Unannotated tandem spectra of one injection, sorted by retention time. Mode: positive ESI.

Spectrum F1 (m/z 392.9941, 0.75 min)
质荷比|相对强度
64.9774|100.0
87.1003|6.2
311.1411|6.2
123.0405|3.5
376.2532|3.5
287.1427|3.0

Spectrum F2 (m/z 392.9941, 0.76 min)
质荷比|相对强度
228.9835|100.0
64.9771|69.4
147.0044|9.8
87.0421|5.8
67.0531|5.7
296.9098|3.7

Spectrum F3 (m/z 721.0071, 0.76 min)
质荷比|相对强度
228.9831|100.0
392.9878|72.6
474.9923|67.3
462.9569|26.1
186.9962|20.0
73.0273|15.5
268.9977|15.4
252.9805|11.4
206.0143|11.4
433.0049|9.6

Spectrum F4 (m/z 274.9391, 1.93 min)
质荷比|相对强度
98.9756|100.0
183.0901|38.6
234.8852|26.9
196.9418|14.6
214.9504|14.6
216.9526|10.1
254.8932|5.2

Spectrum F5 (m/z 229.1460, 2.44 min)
质荷比|相对强度
96.0905|100.0
157.0999|61.4
110.1040|33.8
96.1313|4.7

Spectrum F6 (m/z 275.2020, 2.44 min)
质荷比|相对强度
98.9743|100.0
106.0877|24.5
129.0356|20.0
234.1829|18.9
133.0990|17.5
154.0607|11.8
190.8998|7.0
215.0919|6.7
233.1971|4.4

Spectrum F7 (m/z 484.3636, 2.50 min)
质荷比|相对强度
227.0827|100.0
430.3242|81.5
255.1209|65.1
71.0480|52.8
123.0820|47.3
467.3561|39.4
429.3230|38.0
177.1278|35.3
309.1880|31.0
71.0828|30.5

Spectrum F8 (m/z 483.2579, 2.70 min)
质荷比|相对强度
227.0833|100.0
73.0640|25.8
97.0645|12.6
137.0943|8.7
271.1110|8.2
295.1502|8.1
311.1439|7.9
229.1067|7.0
467.2168|6.7
69.0450|6.5

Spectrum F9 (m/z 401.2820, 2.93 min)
质荷比|相对强度
401.2878|100.0
101.0592|37.1
135.0808|15.1
62.9804|13.1
265.2853|11.6
343.1346|7.0
113.0578|3.2

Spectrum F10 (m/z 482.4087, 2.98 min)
质荷比|相对强度
105.0341|100.0
142.9357|84.5
456.8384|39.9
71.0849|39.1
407.2071|34.1
184.9918|13.2

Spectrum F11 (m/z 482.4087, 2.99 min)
质荷比|相对强度
277.2399|100.0
87.0450|90.2
466.3683|74.2
283.1736|51.3
233.1505|49.1
142.0943|39.6
429.3214|39.4
303.1927|24.8
451.6750|11.8

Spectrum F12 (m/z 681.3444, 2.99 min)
质荷比|相对强度
321.2440|100.0
123.0415|86.1
294.9532|58.0
368.1596|52.5
655.3881|50.3
532.2743|21.6
321.2902|16.9

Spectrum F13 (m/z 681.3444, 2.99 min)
质荷比|相对强度
681.3406|100.0
599.1545|14.0
123.0808|9.8
369.1446|7.0
481.2925|5.2

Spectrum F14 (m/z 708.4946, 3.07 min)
质荷比|相对强度
708.4878|100.0
438.2801|9.1
279.1586|5.9
217.1170|5.2
555.2900|4.6
691.4651|4.2
644.9050|2.8
389.2619|2.8

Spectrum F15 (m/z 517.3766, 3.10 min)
质荷比|相对强度
98.9868|100.0
165.0919|62.4
184.0731|42.9
268.9969|39.0
499.3000|37.4
421.3480|36.4
400.1747|35.2
138.1068|34.9
133.1045|28.7
501.2635|28.7

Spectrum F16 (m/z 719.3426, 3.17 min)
质荷比|相对强度
719.3390|100.0
167.1043|6.9
566.3156|5.3
437.2285|4.8
98.0626|2.9
430.1200|2.7

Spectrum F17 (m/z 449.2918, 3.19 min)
质荷比|相对强度
449.2872|100.0
209.1139|17.6
191.1075|14.5
369.3008|11.4
343.0118|7.1
195.0960|6.8
192.1071|3.8

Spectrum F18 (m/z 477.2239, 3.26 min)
质荷比|相对强度
89.0612|100.0
267.1522|98.4
87.0426|74.3
69.0723|27.4
209.1149|26.7
251.1621|22.4
145.0633|20.0
296.1648|13.3
433.1530|11.8
135.0853|9.1

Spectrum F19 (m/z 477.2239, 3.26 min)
质荷比|相对强度
133.0840|100.0
395.1700|49.7
209.1136|44.0
329.1537|40.7
251.1677|35.9
294.1645|35.3
220.1245|33.3
433.2366|20.9

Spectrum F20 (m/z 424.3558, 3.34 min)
质荷比|相对强度
243.2269|100.0
133.0832|97.8
239.1461|81.8
177.1148|75.8
89.0587|74.5
213.9937|71.8
99.1161|50.5
347.2354|39.6
131.0862|37.9
250.1746|31.1

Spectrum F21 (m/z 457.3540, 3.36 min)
质荷比|相对强度
457.3501|100.0
421.2190|18.8
89.0584|17.4
91.0504|12.7
441.3229|9.3
123.0402|8.7
313.0646|7.3
99.0805|6.5
351.9100|4.6
399.1722|4.0

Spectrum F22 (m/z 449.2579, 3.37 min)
质荷比|相对强度
369.2974|100.0
431.0867|12.8
225.0551|10.9
370.2971|8.9
192.1124|8.8
366.9557|6.5
397.2946|6.3
391.2100|3.7
134.0845|3.2

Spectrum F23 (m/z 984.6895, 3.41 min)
质荷比|相对强度
984.6821|100.0
211.0547|22.5
113.0561|13.2
903.0486|11.7
263.0172|7.1
307.1880|4.5

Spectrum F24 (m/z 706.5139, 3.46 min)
质荷比|相对强度
706.5068|100.0
117.0899|16.8
686.0575|16.0
559.2883|12.1
513.3734|10.3
624.0126|9.6
671.4016|8.6
624.3154|6.1

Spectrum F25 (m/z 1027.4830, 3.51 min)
质荷比|相对强度
150.0646|100.0
415.0343|80.1
274.8236|76.9
858.4651|68.3
966.5059|67.3
866.1204|64.8
1009.5944|56.0
895.3642|55.9
442.2751|51.8
104.1042|49.7

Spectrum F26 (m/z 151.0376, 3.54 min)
质荷比|相对强度
135.0099|100.0
117.0042|39.0
75.0262|36.3
133.0145|30.7
115.0018|27.2
73.0476|14.2
116.9814|13.9
134.0188|2.4

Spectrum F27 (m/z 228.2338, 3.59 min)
质荷比|相对强度
228.2322|100.0
64.9769|31.8
60.0819|16.6
183.1034|15.4
60.0454|9.9
81.0677|9.7
116.1070|3.7

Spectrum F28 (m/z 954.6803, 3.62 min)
质荷比|相对强度
229.0826|100.0
219.1188|75.9
518.3299|43.9
779.4688|33.6
91.0560|33.3
223.1297|26.6
519.9117|6.2

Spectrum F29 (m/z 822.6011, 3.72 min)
质荷比|相对强度
822.5914|100.0
89.0598|11.8
85.1026|9.9
741.1566|5.0
349.1888|4.1
717.3000|3.0

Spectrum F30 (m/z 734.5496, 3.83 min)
质荷比|相对强度
734.5441|100.0
133.0837|10.9
177.1381|10.8
85.1017|9.9
591.2672|9.6
647.3784|9.5

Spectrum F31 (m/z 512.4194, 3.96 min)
质荷比|相对强度
89.0584|100.0
453.1172|32.3
104.1082|29.2
494.3437|23.3
495.3746|21.6
133.0836|16.4
323.1503|9.0

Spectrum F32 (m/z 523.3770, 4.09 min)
质荷比|相对强度
273.1778|100.0
357.1470|16.3
259.1161|13.3
121.0656|12.5
107.0830|9.2
258.7816|7.5
184.0684|6.9
360.2238|5.7
377.1026|4.1
273.7472|3.9

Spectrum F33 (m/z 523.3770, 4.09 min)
质荷比|相对强度
273.1801|100.0
523.3720|56.6
283.2657|32.7
110.0654|32.6
463.3749|28.4
104.1056|28.3
80.9473|15.6
450.2318|11.2
380.9633|9.8
395.2330|9.7

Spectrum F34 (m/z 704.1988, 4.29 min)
质荷比|相对强度
355.0721|100.0
429.0869|52.3
281.0486|24.5
687.4884|23.3
504.3014|21.2
447.1006|19.7
135.0042|18.3
371.1020|18.0
225.0442|17.4
657.3684|16.3

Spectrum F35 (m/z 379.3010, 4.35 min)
质荷比|相对强度
239.1492|100.0
166.1160|93.3
335.2168|85.4
248.0164|77.1
133.0848|75.9
151.0949|45.5
316.8906|39.9
177.1099|27.3
362.3326|14.6
294.9442|14.4

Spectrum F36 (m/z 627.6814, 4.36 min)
质荷比|相对强度
325.2113|100.0
314.3407|97.9
118.0858|21.7
497.2330|19.4
326.2128|18.8
283.9186|18.4
551.3274|16.8
212.1982|14.2
72.0897|11.8
460.9425|9.5

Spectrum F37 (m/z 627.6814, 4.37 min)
质荷比|相对强度
314.3413|100.0
627.6758|43.6
184.1712|20.1
97.0663|18.9
545.0779|16.0
325.2103|12.7
325.1617|12.2
592.4627|9.1
326.2756|9.0
526.8972|8.2

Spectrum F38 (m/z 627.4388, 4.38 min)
质荷比|相对强度
314.3415|100.0
325.2121|51.1
81.0706|16.0
315.1796|14.2
568.2690|10.9
312.1275|10.7
80.9488|8.9
449.1048|7.5
534.9626|6.0
265.9545|3.8

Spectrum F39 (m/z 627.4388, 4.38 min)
质荷比|相对强度
314.3403|100.0
627.4427|17.9
325.2180|7.8
115.0739|5.5
326.2145|5.2
314.8218|4.7
568.2604|4.7
295.1531|3.3
453.3573|2.7

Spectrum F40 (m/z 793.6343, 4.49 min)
质荷比|相对强度
221.1761|100.0
206.1484|54.5
81.0199|49.7
250.1786|37.9
222.1819|35.6
220.1675|24.0
362.2997|20.2
266.1719|15.7
474.9993|15.0
544.7847|10.1

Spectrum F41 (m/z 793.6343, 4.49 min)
质荷比|相对强度
408.3071|100.0
221.1756|52.3
222.1802|36.8
250.1757|26.9
690.3140|26.7
362.3028|25.4
241.1428|18.6
179.1286|16.5
266.1756|15.8
708.2316|13.1

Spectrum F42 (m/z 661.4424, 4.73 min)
质荷比|相对强度
301.2114|100.0
89.0584|27.4
579.4364|16.2
383.2148|14.5
104.9947|13.3
560.1764|12.8
177.1134|11.7
416.2488|11.7
399.1709|10.8
615.1783|8.9

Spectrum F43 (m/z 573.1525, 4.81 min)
质荷比|相对强度
573.1463|100.0
491.2346|18.2
491.1983|12.9
556.4157|10.2
409.2229|9.9
71.0834|6.3
232.0587|6.2
64.9770|6.0
268.9962|5.4
508.1004|4.3

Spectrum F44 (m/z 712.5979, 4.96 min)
质荷比|相对强度
712.5910|100.0
89.0599|31.7
413.2744|11.6
380.2826|10.1
342.1193|8.3
85.0996|6.0
355.1756|5.7
177.1102|4.8
630.7689|4.0

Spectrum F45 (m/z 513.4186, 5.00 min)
质荷比|相对强度
132.9889|100.0
64.9747|98.0
89.0576|33.1
453.2031|27.6
103.0143|24.9
195.1349|22.1

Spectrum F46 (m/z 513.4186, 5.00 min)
质荷比|相对强度
513.4146|100.0
438.2317|27.9
497.3801|25.9
71.0862|23.2
100.1207|19.1

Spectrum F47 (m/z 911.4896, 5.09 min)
质荷比|相对强度
911.4839|100.0
509.1975|17.1

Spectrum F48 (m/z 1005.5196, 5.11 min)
质荷比|相对强度
1005.5078|100.0
97.0664|18.2
192.1112|5.0

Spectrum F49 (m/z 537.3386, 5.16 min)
质荷比|相对强度
281.1736|100.0
281.0493|76.3
223.0649|75.1
503.1026|63.5
415.0369|41.8
73.0647|18.6
521.1132|18.5
147.0642|18.1
400.9803|15.9
249.1478|14.7

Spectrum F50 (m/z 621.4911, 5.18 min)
质荷比|相对强度
621.4865|100.0
612.8797|23.8
536.2230|18.4
133.0839|14.3
337.2683|9.8
354.0860|7.2
139.1464|6.7
211.1441|5.8
457.1620|5.6

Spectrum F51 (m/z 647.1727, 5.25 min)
质荷比|相对强度
239.0760|100.0
235.1293|97.0
299.0731|60.8
73.0446|55.5
591.2350|55.0
343.0083|49.6
299.3492|45.7
431.0792|45.4
147.1174|44.1
281.0495|40.7

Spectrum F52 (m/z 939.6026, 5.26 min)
质荷比|相对强度
939.5909|100.0
763.3799|28.9
128.9507|12.7
929.9212|9.5
855.7502|5.3

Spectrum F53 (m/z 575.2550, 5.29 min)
质荷比|相对强度
329.2401|100.0
123.1161|33.9
493.2472|17.3
188.0000|16.1
314.8358|15.9
411.2363|15.7
186.9977|15.4
236.1681|15.3
238.1666|15.2
557.3396|13.9

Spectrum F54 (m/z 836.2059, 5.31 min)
质荷比|相对强度
355.0697|100.0
579.1075|39.5
371.1002|36.6
505.0821|32.8
431.0714|28.8
563.0693|23.0
113.0569|22.0
247.1699|20.6
653.1265|19.8
338.3451|19.5

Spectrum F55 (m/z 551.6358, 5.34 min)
质荷比|相对强度
551.6342|100.0
177.1620|24.8
469.3246|21.9
104.9929|15.3
149.1364|13.5
104.0210|12.1
85.1008|12.0
186.0844|10.0
147.1158|9.5
159.0763|6.8

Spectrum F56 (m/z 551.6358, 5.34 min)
质荷比|相对强度
551.6304|100.0
237.0684|20.8
127.0782|5.9
343.0118|5.6
343.0551|4.7
469.2059|4.1
387.9750|3.9
123.0442|3.7
517.4985|3.0

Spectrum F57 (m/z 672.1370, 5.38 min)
质荷比|相对强度
415.0363|100.0
223.0622|52.9
549.0195|33.1
337.2758|23.3
122.1045|21.1
637.0965|20.6
565.0554|18.2
459.2932|18.0
281.0518|14.5
341.0186|10.2

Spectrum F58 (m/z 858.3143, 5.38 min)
质荷比|相对强度
100.1117|100.0
558.8364|20.1
101.1130|18.9
598.4854|10.8
693.4130|9.1
135.0607|7.5
599.4944|7.4
685.0635|6.4
441.2870|6.1
634.2050|4.9

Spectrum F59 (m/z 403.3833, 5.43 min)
质荷比|相对强度
105.0682|100.0
327.8860|38.4
109.0993|34.1
327.9112|7.5

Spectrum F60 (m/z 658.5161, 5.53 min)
质荷比|相对强度
658.5079|100.0
459.2762|52.0
485.0357|30.1
384.1637|22.1
89.0603|21.2
581.1200|12.8
155.0686|12.5
267.1401|12.2
367.2094|12.2
157.0662|7.6

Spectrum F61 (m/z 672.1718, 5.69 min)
质荷比|相对强度
355.0710|100.0
415.0381|60.5
281.0494|32.0
371.1046|22.4
177.1080|20.4
341.0490|17.5
399.2918|15.6
490.9643|14.2
223.0618|11.3
357.0727|10.9

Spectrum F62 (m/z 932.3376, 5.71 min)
质荷比|相对强度
100.1120|100.0
850.5284|11.8
209.0814|10.5
283.0216|6.8

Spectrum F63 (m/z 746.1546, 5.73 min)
质荷比|相对强度
415.0362|100.0
281.0522|72.6
489.0576|63.3
249.1674|48.0
460.9518|46.7
342.0165|42.7
534.9715|41.0
131.0687|34.8
400.9838|34.6
639.0563|29.3

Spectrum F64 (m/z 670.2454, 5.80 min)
质荷比|相对强度
355.0700|100.0
281.0507|76.8
371.0984|60.9
593.1525|51.5
263.0900|33.6
429.0867|25.4
512.3904|21.2
298.3462|20.9
283.2594|19.4
269.0002|16.7

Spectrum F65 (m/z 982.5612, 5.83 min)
质荷比|相对强度
900.5480|100.0
86.0967|27.1
887.1790|19.4
901.5444|12.7
325.1727|9.4
667.5195|9.1
483.3461|8.4
345.1525|6.0
841.4797|5.1
484.3643|2.6

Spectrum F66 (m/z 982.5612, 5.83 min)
质荷比|相对强度
900.5547|100.0
982.5560|64.8
901.5381|26.4
931.7385|16.0
657.0524|13.8
484.3452|10.0
841.4708|8.0
483.3388|7.4
699.0663|7.1
901.7792|5.4

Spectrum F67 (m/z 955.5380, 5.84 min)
质荷比|相对强度
463.2649|100.0
286.9837|72.0
641.0542|70.9
743.4433|45.6
567.2806|32.0
804.5356|28.7
566.0579|23.0
908.5117|22.9
671.2565|18.8
884.4912|17.6

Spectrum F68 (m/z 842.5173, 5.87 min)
质荷比|相对强度
842.5101|100.0
184.0720|55.0
533.2986|50.8
783.4397|45.3
802.7577|23.7
555.7865|23.7
767.5517|23.3
312.2509|23.0
388.1864|15.9
659.5161|15.1

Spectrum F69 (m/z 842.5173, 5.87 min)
质荷比|相对强度
842.5056|100.0
802.5175|13.1
184.0700|13.0
554.3927|10.3
553.7911|5.0
804.5385|4.4

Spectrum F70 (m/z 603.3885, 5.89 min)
质荷比|相对强度
521.3790|100.0
74.0963|21.9
155.0131|13.6
526.8995|12.0
109.1033|10.1
525.9186|9.5
97.0994|5.9
321.1792|5.6
318.1191|5.2
603.3827|4.6

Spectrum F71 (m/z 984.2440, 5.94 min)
质荷比|相对强度
355.0681|100.0
902.5620|56.3
281.0499|36.5
445.1206|35.2
475.0008|34.4
503.1009|33.3
521.3767|33.2
698.5318|23.4
341.0167|21.7
901.5372|21.4

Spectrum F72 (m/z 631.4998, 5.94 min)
质荷比|相对强度
319.2188|100.0
358.2274|83.4
314.2721|52.2
283.0451|44.9
531.4179|29.3
105.0022|23.9
595.7348|20.0

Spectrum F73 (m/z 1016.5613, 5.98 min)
质荷比|相对强度
852.5482|100.0
853.5596|37.5
1016.5557|21.7
858.9794|14.3
373.0999|13.8
934.5513|12.9
146.0504|12.4
689.0372|11.5
67.0531|9.4
371.1059|8.0

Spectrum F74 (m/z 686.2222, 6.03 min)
质荷比|相对强度
355.0708|100.0
281.0486|26.5
371.0990|26.2
445.1216|23.5
429.0883|21.3
523.4758|20.9
221.0833|17.3
341.0129|17.3
76.0744|17.2
504.1061|12.4

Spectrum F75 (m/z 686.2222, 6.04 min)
质荷比|相对强度
355.0684|100.0
371.1025|87.8
356.0686|22.4
445.1134|20.6
686.2123|19.1
281.0507|16.7
393.0239|15.8
668.2667|12.4
295.1048|8.7
183.0996|8.7

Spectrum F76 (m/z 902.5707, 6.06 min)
质荷比|相对强度
902.5610|100.0
803.5395|56.1
719.5112|30.0
199.1490|20.7
804.5390|18.8
778.5330|13.9
801.5071|12.2
843.5013|12.2
802.5349|12.0
828.5507|11.4

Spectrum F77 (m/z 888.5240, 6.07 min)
质荷比|相对强度
830.5660|100.0
803.5401|57.7
806.5612|47.5
771.4837|45.2
888.5207|38.2
828.5450|31.3
283.0175|22.1
629.5431|22.1
86.0984|21.0
429.0844|19.8

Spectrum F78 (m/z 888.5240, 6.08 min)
质荷比|相对强度
888.5156|100.0
830.5697|47.7
806.5530|27.4
803.5402|25.6
628.5482|13.7
627.5178|11.8
760.9930|11.2
629.5407|9.9
828.5528|9.2
589.4007|6.5

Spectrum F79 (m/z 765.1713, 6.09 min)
质荷比|相对强度
184.0721|100.0
359.0626|22.6
357.0640|17.0
358.0698|13.8
623.4982|12.2
375.0989|11.9
373.0970|11.0
283.0469|9.4
341.0138|9.2
374.1048|8.9

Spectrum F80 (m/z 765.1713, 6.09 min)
质荷比|相对强度
184.0723|100.0
372.1009|49.1
623.5051|38.1
375.0996|36.0
624.5019|35.7
432.0987|29.7
356.0687|25.6
358.0711|24.5
649.5098|22.1
430.0842|17.7

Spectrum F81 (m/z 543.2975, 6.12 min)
质荷比|相对强度
543.2925|100.0
315.2657|23.5
197.1270|22.4
515.3593|16.2
163.0379|12.6
314.2724|5.5

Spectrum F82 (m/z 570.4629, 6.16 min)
质荷比|相对强度
177.1086|100.0
113.0567|67.3
89.0602|45.5
239.1500|37.0
371.2313|27.5
371.2766|5.4

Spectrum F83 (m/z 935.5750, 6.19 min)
质荷比|相对强度
854.5637|100.0
184.0722|18.6
86.0976|16.5
275.2007|13.9
671.4926|11.6
97.0636|10.6
829.5526|7.1
828.5398|6.0
467.1722|5.7
201.1103|4.4

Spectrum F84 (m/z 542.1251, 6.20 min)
质荷比|相对强度
542.1211|100.0
287.0404|12.0
73.0640|9.9
286.0527|9.3
331.9536|9.1
419.0364|7.8
420.0377|6.5
285.0560|6.4
215.1261|2.6
347.0092|2.3

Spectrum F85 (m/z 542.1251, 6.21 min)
质荷比|相对强度
542.1241|100.0
419.0359|13.8
283.0449|9.6
285.0490|8.3
299.0797|8.2
89.0577|4.8
421.0280|4.1
205.0539|3.8
284.0536|3.7
509.0925|2.7

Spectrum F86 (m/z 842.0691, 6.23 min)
质荷比|相对强度
828.5500|100.0
795.4935|50.7
769.4770|47.9
829.5555|46.6
645.4893|43.1
671.5023|39.9
672.5061|26.4
796.4973|13.8
770.4853|13.7
830.5635|13.6

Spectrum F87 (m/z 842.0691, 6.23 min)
质荷比|相对强度
828.5500|100.0
829.5561|49.1
830.5632|16.3
769.4807|13.7
795.4915|6.2
261.1310|3.5
770.4775|2.8
828.6651|2.6
760.6292|2.4
796.4915|2.4

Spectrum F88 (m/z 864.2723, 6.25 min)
质荷比|相对强度
355.0696|100.0
806.5670|90.1
221.0829|46.3
184.0734|40.0
445.1201|37.2
281.0512|28.3
372.0998|22.6
237.0781|18.1
282.0528|16.5
782.5617|16.5

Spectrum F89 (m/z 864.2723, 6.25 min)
质荷比|相对强度
806.5684|100.0
864.2699|21.2
445.1169|19.8
355.0678|19.4
371.1004|15.3
429.0898|9.6
816.2020|8.7
106.0755|7.0
446.1053|5.7
815.2142|5.2

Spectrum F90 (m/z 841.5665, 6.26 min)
质荷比|相对强度
828.5517|100.0
829.5546|42.8
783.4908|18.4
830.5615|14.7
795.4929|6.8
796.4945|6.4
769.4807|5.8
98.0946|4.4
672.5054|3.7
770.4918|3.4

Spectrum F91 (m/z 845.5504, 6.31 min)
质荷比|相对强度
804.5389|100.0
184.0740|72.4
808.5771|39.0
805.5409|34.7
787.5879|33.6
780.5638|24.2

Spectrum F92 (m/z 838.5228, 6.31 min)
质荷比|相对强度
780.5504|100.0
838.5239|47.9
357.0655|45.8
371.0999|32.4
356.0699|31.0
358.0686|30.2
355.0693|28.0
431.0887|24.8
68.0582|20.6
344.0156|16.3

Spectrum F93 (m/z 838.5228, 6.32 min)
质荷比|相对强度
838.5129|100.0
373.0986|39.5
448.1200|25.3
372.0980|23.0
357.0636|21.5
447.1162|19.0
371.1001|15.9
450.1204|14.2
431.0869|12.8
375.0907|12.5

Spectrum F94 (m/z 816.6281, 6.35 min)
质荷比|相对强度
758.5677|100.0
675.5341|81.0
759.5765|41.8
184.0722|24.4
676.5291|16.6
806.5499|10.2
428.9590|9.9
67.0530|9.4
757.5077|7.5
580.0966|7.4

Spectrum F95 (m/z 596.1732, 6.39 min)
质荷比|相对强度
355.0684|100.0
596.1667|41.8
281.0505|17.7
221.0807|13.3
356.0711|10.9
282.0573|9.3
267.0013|8.6
415.0290|7.6
577.1111|6.6
301.2658|6.5

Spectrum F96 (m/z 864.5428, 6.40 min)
质荷比|相对强度
806.5693|100.0
184.0756|27.3
780.5469|23.1
807.5652|23.0
782.5511|22.5
747.4936|18.9
131.0833|17.7
402.9803|10.6
371.0946|9.9
623.4958|7.1

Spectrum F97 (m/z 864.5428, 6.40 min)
质荷比|相对强度
806.5652|100.0
782.5552|44.6
780.5580|38.0
283.0461|35.6
437.2951|35.1
842.6271|33.3
808.4951|21.0
401.9804|20.8
742.5212|19.7
830.5659|18.3

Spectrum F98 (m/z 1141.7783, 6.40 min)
质荷比|相对强度
1141.7655|100.0
850.6705|37.0
86.9779|21.8
668.9659|11.2
541.1228|7.0
869.3352|6.5
735.4969|6.5
810.5048|4.5

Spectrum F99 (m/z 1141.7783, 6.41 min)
质荷比|相对强度
1141.7682|100.0
1096.2395|10.5
807.5751|8.0
1125.4871|7.8
758.5552|6.9
850.6707|6.2
1052.3345|5.7
775.5870|4.1

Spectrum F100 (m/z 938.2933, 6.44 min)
质荷比|相对强度
856.5837|100.0
355.0698|29.0
429.0880|20.9
237.0774|14.5
371.1021|14.4
281.0501|13.1
503.1086|11.0
445.1219|11.0
797.5063|10.4
86.0951|8.1

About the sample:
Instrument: 6560 Q-TOF LC/MS
Study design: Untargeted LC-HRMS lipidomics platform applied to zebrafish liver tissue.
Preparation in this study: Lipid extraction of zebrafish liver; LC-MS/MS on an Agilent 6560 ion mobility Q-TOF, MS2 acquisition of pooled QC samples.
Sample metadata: run type: pooled QC
Title: Lipidomics of zebrafish liver tissues
